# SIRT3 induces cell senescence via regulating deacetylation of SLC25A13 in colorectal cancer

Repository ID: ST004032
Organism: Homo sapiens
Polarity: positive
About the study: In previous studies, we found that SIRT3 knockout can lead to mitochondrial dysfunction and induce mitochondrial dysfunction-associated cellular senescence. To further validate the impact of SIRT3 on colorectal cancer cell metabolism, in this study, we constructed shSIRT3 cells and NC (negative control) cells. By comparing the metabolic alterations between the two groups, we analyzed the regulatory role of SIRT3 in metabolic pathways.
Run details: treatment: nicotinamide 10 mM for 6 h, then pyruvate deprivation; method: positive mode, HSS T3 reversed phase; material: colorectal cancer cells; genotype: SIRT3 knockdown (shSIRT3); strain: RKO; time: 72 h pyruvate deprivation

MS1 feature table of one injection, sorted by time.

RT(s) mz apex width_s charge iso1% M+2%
136 169.096 4.5e5 5 - - -
136 426.088 4.4e5 8 - - -
137 172.039 5.4e6 6 - - -
137 151.057 2.1e6 13 - - -
137 217.129 7.6e5 5 - - -
137 212.958 7.3e5 4 - - -
137 229.961 6.1e5 7 - - -
137 230.969 5.8e5 6 - - -
137 105.037 4.9e5 7 - - -
137 362.983 4.4e5 11 - - -
138 96.008 2.2e6 8 - - -
138 474.092 1.6e6 6 - - -
138 137.070 8.7e5 31 - - -
138 142.947 5.2e5 7 - - -
138 120.966 4.3e5 12 - - -
138 347.023 4.3e6 8 1 10 -
138 101.003 1.2e6 11 - - -
139 150.077 4.1e6 8 1 6 -
139 158.117 5.6e5 11 - - -
139 146.165 4.4e5 14 - - -
139 230.112 4.0e5 26 - - -
139 106.050 3.8e5 18 - - -
139 219.096 3.7e5 11 - - -
140 269.073 3.0e6 7 1 9 -
140 97.028 1.8e6 84 - - -
140 362.065 1.1e6 14 - - -
140 206.047 7.8e5 10 - - -
140 202.070 7.6e5 6 - - -
140 188.034 7.6e5 10 - - -
140 222.111 6.8e5 15 - - -
140 632.123 6.2e5 12 - - -
140 174.013 5.6e5 9 - - -
140 369.005 4.6e5 6 - - -
140 290.133 4.0e5 10 - - -
141 247.091 2.6e6 7 1 9 -
141 115.050 2.0e6 20 - - -
141 454.083 7.1e5 5 - - -
141 170.041 6.1e5 9 - - -
141 102.037 6.0e5 8 - - -
141 348.138 4.9e5 5 - - -
142 259.091 2.6e6 8 1 11 -
142 104.071 1.6e6 349 - - -
142 255.230 1.2e6 387 - - -
142 352.053 9.8e5 17 - - -
142 123.044 9.3e5 20 - - -
142 131.016 6.4e5 13 - - -
142 306.158 3.7e5 5 - - -
143 88.076 1.9e6 71 - - -
143 85.011 1.3e6 16 - - -
143 262.127 7.3e5 11 - - -
143 179.044 6.8e5 8 - - -
143 418.106 6.3e5 9 - - -
143 225.130 5.6e5 12 - - -
143 281.073 4.6e5 7 - - -
143 470.141 4.0e5 17 - - -
143 286.138 4.0e5 9 - - -
143 155.081 3.8e5 16 - - -
144 209.055 2.5e6 9 1 12 -
144 280.138 1.9e6 15 1 14 -
144 229.973 4.7e5 9 - - -
144 230.065 4.3e5 9 - - -
144 302.098 4.2e5 8 - - -
144 130.044 4.0e5 10 - - -
144 283.031 3.9e5 7 - - -
145 250.127 3.8e6 15 1 11 -
145 428.034 1.6e6 13 - - -
145 155.044 1.3e6 9 - - -
145 232.117 1.1e6 13 - - -
145 242.641 6.4e5 11 - - -
145 207.965 5.2e5 15 - - -
145 343.992 4.7e5 6 - - -
145 188.091 4.0e5 29 - - -
145 246.976 3.9e5 9 - - -
145 146.080 1.3e6 18 - - -
145 138.054 1.0e6 12 - - -
145 122.060 6.9e5 47 - - -
145 615.150 5.4e5 6 - - -
145 249.107 4.0e5 6 - - -
146 168.065 5.1e6 8 1 8 -
146 440.131 1.1e6 22 - - -
146 140.070 9.2e5 49 - - -
147 150.054 4.4e6 7 - - -
148 346.045 1.1e6 16 - - -
148 379.145 5.5e5 11 - - -
148 152.050 4.5e5 6 - - -
148 175.118 4.0e5 18 - - -
149 128.107 1.1e6 72 - - -
149 360.081 7.2e5 5 - - -
149 135.030 3.8e5 6 - - -
150 176.091 1.4e6 13 - - -
150 308.075 1.1e6 4 - - -
150 97.076 4.8e5 8 - - -
151 125.961 1.1e6 46 - - -
151 174.112 7.2e5 22 - - -
151 245.058 6.0e5 12 - - -
151 97.040 4.9e5 11 - - -
151 460.141 4.9e5 10 - - -
151 396.977 4.2e5 10 - - -
151 308.063 3.8e5 18 - - -
152 133.031 3.8e6 7 1 7 -
152 138.048 3.2e6 4 - - -
152 179.048 3.0e6 8 - - -
152 233.058 2.3e6 6 - - -
152 80.050 2.2e6 14 - - -
152 361.181 1.2e6 6 - - -
152 162.021 9.7e5 8 - - -
152 282.099 6.2e5 20 - - -
152 76.021 5.9e5 10 - - -
153 76.022 1.5e6 9 - - -
153 637.153 1.5e6 7 1 22 -
153 77.022 6.6e5 9 - - -
153 291.063 6.6e5 9 - - -
153 243.133 6.3e5 11 - - -
153 312.109 5.5e5 6 - - -
153 142.031 5.3e5 9 - - -
153 84.043 5.0e5 8 - - -
153 380.129 4.5e5 8 - - -
153 290.079 4.0e5 6 - - -
153 100.076 1.8e6 90 - - -
153 286.096 5.5e5 8 - - -
153 915.167 4.5e5 14 - - -
153 233.076 4.2e5 7 - - -
154 135.080 5.0e5 27 - - -
154 221.058 3.9e5 5 - - -
155 113.023 9.2e5 120 - - -
155 184.057 5.2e5 7 - - -
155 99.531 4.6e5 10 - - -
155 79.018 4.6e5 11 - - -
155 272.099 4.4e5 7 - - -
155 338.073 3.8e5 6 - - -
156 101.096 4.6e6 17 - - -
156 123.050 3.8e6 6 - - -
156 123.061 1.3e6 6 - - -
156 310.075 1.0e6 10 1 15 -
156 228.083 7.6e5 8 - - -
156 123.064 6.3e5 7 - - -
156 445.117 4.3e5 4 - - -
156 185.091 3.7e5 6 - - -
157 160.096 5.9e5 32 - - -
157 78.034 5.7e5 5 - - -
157 178.085 4.3e5 16 - - -
158 80.050 4.9e6 8 1 6 -
158 143.033 3.2e6 15 - - -
158 96.044 3.0e6 10 - - -
158 114.055 2.3e6 67 - - -
158 110.060 2.3e6 386 - - -
158 88.076 2.2e6 120 - - -
158 79.042 1.5e6 7 - - -
158 113.059 9.1e5 37 - - -
158 168.076 4.7e5 24 - - -
158 166.086 4.5e5 24 - - -
159 138.042 5.0e6 5 - - -
159 149.081 4.1e5 13 - - -
160 247.127 4.4e5 11 - - -
160 288.094 1.0e6 19 - - -
160 406.143 6.9e5 5 - - -
160 139.111 5.4e5 21 - - -
160 186.955 5.2e5 38 - - -
160 506.088 3.7e5 8 - - -
161 103.039 3.1e6 9 1 5 11
161 136.993 1.0e6 7 - - -
161 82.073 5.4e5 69 - - -
161 95.060 4.4e5 11 - - -
162 137.039 2.8e6 13 - - -
162 128.950 9.6e5 42 - - -
162 244.128 3.7e5 16 - - -
163 137.050 2.9e6 12 - - -
163 110.035 1.2e6 9 - - -
163 181.009 4.0e5 11 - - -
163 230.112 4.0e5 12 - - -
164 137.098 1.2e6 4 - - -
164 520.097 9.7e5 18 - - -
164 370.050 5.0e5 13 - - -
164 176.999 4.0e5 8 - - -
165 228.097 3.7e6 6 1 9 -
165 182.103 1.7e6 33 - - -
165 455.186 1.0e6 4 - - -
165 424.099 6.8e5 16 - - -
165 461.079 5.5e5 13 - - -
165 386.116 5.4e5 4 - - -
165 250.078 4.7e5 5 - - -
165 187.107 4.2e5 11 - - -
166 364.134 4.8e6 8 1 16 -
167 90.526 5.1e5 13 - - -
167 151.075 4.1e5 10 - - -
168 102.055 4.1e6 31 1 5 -
168 88.039 6.6e5 44 - - -
168 115.075 6.1e5 37 - - -
168 156.101 3.9e5 15 - - -
168 79.022 2.6e6 32 - - -
168 108.044 1.2e6 40 - - -
168 256.262 4.5e5 25 - - -
168 394.087 4.3e5 8 - - -
168 185.128 4.1e5 8 - - -
169 102.091 3.6e6 75 1 8 -
169 104.107 2.6e6 63 - - -
169 90.948 2.1e6 51 - - -
169 311.038 9.2e5 34 - - -
169 915.166 4.5e5 12 - - -
169 380.110 3.8e5 11 - - -
170 83.049 6.7e5 48 - - -
170 146.961 4.1e5 19 - - -
171 135.080 4.8e5 10 - - -
172 137.039 5.0e6 17 - - -
172 136.061 2.8e6 65 - - -
172 124.058 2.5e6 4 - - -
173 81.070 5.6e6 62 - - -
173 127.075 4.2e5 35 - - -
174 170.080 6.0e6 6 - - -
174 320.089 3.8e6 17 1 15 -
174 91.039 6.4e5 19 - - -
174 148.096 6.2e5 12 - - -
174 139.075 4.4e5 51 - - -
175 125.070 5.1e5 5 - - -
175 155.070 4.1e5 4 - - -
175 239.148 4.0e5 12 - - -
175 102.055 3.3e6 15 - - -
175 103.039 3.2e6 15 1 5 -
175 116.070 3.0e6 52 - - -
175 114.066 2.6e6 8 - - -
175 124.058 2.3e6 12 - - -
175 158.153 1.7e6 11 - - -
175 129.054 1.2e6 28 - - -
175 142.086 5.0e5 49 - - -
175 94.065 4.2e5 13 - - -
176 136.992 2.2e6 13 - - -
177 98.096 1.1e6 52 - - -
177 149.023 1.1e6 216 - - -
177 190.106 5.8e5 20 - - -
177 195.122 5.3e5 16 - - -
177 161.095 4.0e5 6 - - -
178 162.058 1.3e6 21 - - -
179 224.077 5.0e6 28 1 9 -
179 110.035 2.6e6 16 - - -
179 99.044 2.4e6 27 - - -
179 108.044 1.2e6 11 - - -
179 96.841 6.5e5 10 - - -
179 157.122 4.4e5 10 - - -
180 275.089 5.6e5 5 - - -
180 152.081 3.8e5 12 - - -
181 328.104 7.4e5 17 - - -
182 175.001 3.9e6 31 - - -
182 233.112 6.7e5 9 - - -
182 362.978 4.9e5 14 - - -
182 137.251 4.6e5 8 - - -
183 119.035 5.1e6 16 - - -
183 253.972 1.2e6 17 - - -
183 236.969 9.0e5 10 - - -
183 360.114 8.7e5 16 - - -
183 296.061 6.0e5 20 - - -
183 155.056 5.9e5 6 - - -
183 208.063 5.2e5 18 - - -
183 371.999 5.1e5 4 - - -
183 246.976 4.9e5 6 - - -
183 229.973 4.7e5 11 - - -
183 143.081 4.4e5 20 - - -
183 120.019 3.9e5 5 - - -
184 266.087 5.5e6 8 1 15 -
184 110.035 3.9e6 8 - - -
184 745.125 9.0e5 16 1 53 -
184 166.052 8.7e5 13 - - -
184 160.024 5.1e5 20 - - -
184 373.007 4.9e5 6 - - -
184 130.966 4.6e5 12 - - -
184 136.037 4.3e5 9 - - -
184 137.052 3.8e6 16 - - -
184 136.994 2.8e6 13 - - -
184 274.080 2.0e6 12 - - -
184 94.040 1.4e6 9 - - -
184 194.117 8.0e5 66 - - -
184 105.070 5.3e5 4 - - -
185 137.054 2.6e6 12 - - -
185 108.044 1.2e6 5 - - -
185 541.045 6.6e5 11 - - -
185 131.070 5.3e5 6 - - -
185 390.009 4.9e5 7 - - -
185 224.037 4.5e5 10 - - -
186 744.123 3.4e6 15 - - -
186 137.098 2.8e6 7 - - -
186 84.960 7.9e5 35 - - -
187 114.066 2.5e6 37 - - -
187 162.075 1.5e6 18 - - -
187 206.065 1.3e6 11 - - -
187 111.055 7.3e5 34 - - -
187 143.069 6.8e5 4 - - -
187 281.246 4.5e5 6 - - -
187 150.054 3.8e5 12 - - -
188 144.065 2.6e6 92 - - -
188 172.060 2.2e6 7 - - -
188 129.054 9.7e5 4 - - -
188 145.122 4.3e5 51 - - -
189 186.980 4.6e5 34 - - -
189 111.080 4.4e5 17 - - -
190 126.066 5.1e6 8 1 7 -
190 290.133 1.0e6 9 - - -
190 206.047 6.1e5 8 - - -
190 131.974 4.6e5 30 - - -
191 98.984 3.7e6 6 - - -
191 161.969 4.0e5 12 - - -
192 143.033 2.8e6 37 1 8 -
192 124.039 2.1e6 7 - - -
192 280.083 1.1e6 29 - - -
192 248.148 7.2e5 9 - - -
193 124.075 4.2e5 17 - - -
193 141.090 3.7e5 12 - - -
194 171.148 3.4e6 12 1 14 -
194 152.070 3.1e6 10 1 8 -
194 113.059 7.6e5 18 - - -
194 134.059 6.1e5 11 - - -
195 215.080 7.9e5 7 1 24 -
195 125.096 4.2e5 27 - - -
195 247.127 4.1e5 8 - - -
196 282.099 6.2e5 18 - - -
196 158.092 4.2e5 6 - - -
196 219.133 4.1e5 8 - - -
196 138.066 4.1e5 9 - - -
196 386.045 3.8e5 14 - - -
197 103.039 3.0e6 15 - - -
197 156.076 2.8e6 8 1 9 -
197 132.094 4.0e5 8 - - -
198 152.056 2.4e6 24 - - -
198 138.054 2.2e6 44 - - -
198 298.094 1.8e6 27 1 13 -
198 132.096 1.7e6 5 - - -
198 227.101 3.7e5 7 - - -
199 344.089 5.7e5 11 - - -
199 260.196 4.7e5 10 - - -
200 102.055 3.4e6 8 - - -
201 99.044 2.5e6 67 - - -
201 86.099 1.6e6 5 - - -
201 140.070 8.7e5 16 - - -
201 180.065 7.5e5 40 - - -
201 302.109 7.2e5 8 - - -
201 200.971 4.5e5 18 - - -
201 271.225 4.3e5 27 - - -
201 129.054 1.3e6 19 - - -
201 176.971 5.6e5 38 - - -
202 81.070 5.3e6 5 - - -
202 366.095 2.7e6 8 1 15 -
204 124.039 2.0e6 10 - - -
204 100.039 1.3e6 385 - - -
204 230.065 3.7e5 7 - - -
205 118.086 3.2e6 11 - - -
205 115.075 7.5e5 23 - - -
205 137.051 7.2e5 11 - - -
205 86.071 3.8e5 7 - - -
206 81.070 5.3e6 5 - - -
206 85.084 1.8e6 4 - - -
206 349.052 1.7e6 12 - - -
206 552.157 4.3e5 8 - - -
207 102.091 5.0e6 40 - - -
207 138.054 2.6e6 4 - - -
207 103.075 1.2e6 59 - - -
207 97.065 8.4e5 294 - - -
207 114.091 8.0e5 172 - - -
207 105.070 4.9e5 19 - - -
207 119.035 4.4e5 10 - - -
208 140.070 7.6e5 8 - - -
208 215.138 4.6e5 33 - - -
208 426.989 4.2e5 34 - - -
209 405.007 8.7e5 48 - - -
209 115.075 7.8e5 13 - - -
209 87.094 6.7e5 30 - - -
210 101.023 3.6e6 8 - - -
210 91.054 2.8e6 11 - - -
210 652.049 9.4e5 24 - - -
211 124.039 2.0e6 9 - - -
211 101.060 1.7e6 134 - - -
211 129.054 1.0e6 10 - - -
211 662.002 5.8e5 33 1 18 44
212 84.045 4.8e6 3 - - -
212 138.054 2.9e6 6 - - -
212 146.961 4.7e5 35 - - -
213 204.086 5.5e6 64 - - -
213 630.067 5.3e6 46 1 18 -
213 186.075 2.9e6 70 1 9 -
213 85.029 2.8e6 17 - - -
213 182.072 4.8e5 10 - - -
214 91.054 2.9e6 11 - - -
214 95.049 2.3e6 17 - - -
214 470.142 1.6e6 14 - - -
214 132.076 1.1e6 17 - - -
214 132.052 1.1e6 12 - - -
214 139.111 5.2e5 295 - - -
215 118.086 3.6e6 9 1 8 -
215 132.096 3.4e6 20 - - -
215 625.111 4.7e5 7 - - -
215 321.164 4.1e5 8 - - -
215 129.091 3.7e5 15 - - -
215 739.179 5.3e6 23 - - -
215 132.091 7.1e5 25 - - -
215 163.059 4.8e5 14 - - -
216 85.084 1.8e6 6 - - -
216 427.376 5.3e5 11 - - -
216 190.070 4.9e5 9 - - -
216 211.205 4.3e5 12 - - -
217 138.054 2.6e6 5 1 10 -
217 440.131 2.1e6 21 - - -
217 121.064 1.8e6 94 - - -
217 135.080 5.1e5 34 - - -
